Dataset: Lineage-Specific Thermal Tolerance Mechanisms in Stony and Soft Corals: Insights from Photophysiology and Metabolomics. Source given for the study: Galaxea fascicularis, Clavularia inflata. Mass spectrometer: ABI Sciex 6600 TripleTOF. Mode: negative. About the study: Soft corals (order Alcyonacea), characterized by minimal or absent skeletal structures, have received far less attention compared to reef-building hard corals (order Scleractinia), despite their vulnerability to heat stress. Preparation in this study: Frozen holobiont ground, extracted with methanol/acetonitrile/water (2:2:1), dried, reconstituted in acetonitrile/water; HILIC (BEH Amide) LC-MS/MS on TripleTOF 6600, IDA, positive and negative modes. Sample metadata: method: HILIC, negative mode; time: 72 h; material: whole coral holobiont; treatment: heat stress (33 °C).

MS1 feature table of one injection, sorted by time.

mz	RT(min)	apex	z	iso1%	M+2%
156.027	5.95	1.8e4	-	-	-
998.848	5.95	1.4e4	-	-	-
610.932	5.95	1.4e4	-	-	-
630.929	5.95	1.2e4	-	-	-
577.947	5.95	1.2e4	-	-	-
798.903	5.95	1.0e4	-	-	-
682.956	5.95	1.0e4	-	-	-
724.912	5.95	7.8e3	-	-	-
757.894	5.95	7.1e3	-	-	-
900.899	5.95	6.8e3	-	-	-
507.999	5.95	6.2e3	-	-	-
859.894	5.95	5.4e3	-	-	-
245.996	5.95	5.0e3	-	-	-
589.921	5.95	4.7e3	-	-	-
654.903	5.95	4.4e3	-	-	-
552.994	5.95	4.3e3	-	-	-
1038.841	5.95	4.0e3	-	-	-
881.406	5.95	3.8e3	2	81	-
672.431	5.95	3.6e3	-	-	-
442.026	5.95	3.3e3	-	-	-
329.986	5.96	2.5e4	1	27	-
651.933	5.96	2.3e4	-	-	-
618.949	5.96	2.2e4	-	-	-
671.930	5.96	1.7e4	-	-	-
839.898	5.96	1.3e4	-	-	-
1080.848	5.96	1.3e4	-	-	-
590.001	5.96	8.9e3	-	-	-
1014.877	5.96	8.3e3	1	99	-
672.006	5.96	7.6e3	-	-	-
818.896	5.96	7.5e3	-	-	-
1027.862	5.96	5.6e3	-	-	-
679.969	5.96	5.3e3	-	-	-
629.994	5.96	4.7e3	-	-	-
912.882	5.96	3.6e3	-	-	-
381.006	5.96	3.4e3	-	-	-
974.887	5.97	2.9e4	-	-	-
827.923	5.97	2.7e4	-	-	-
745.916	5.97	2.5e4	-	-	-
681.456	5.97	2.3e4	-	-	-
753.934	5.97	2.2e4	-	-	-
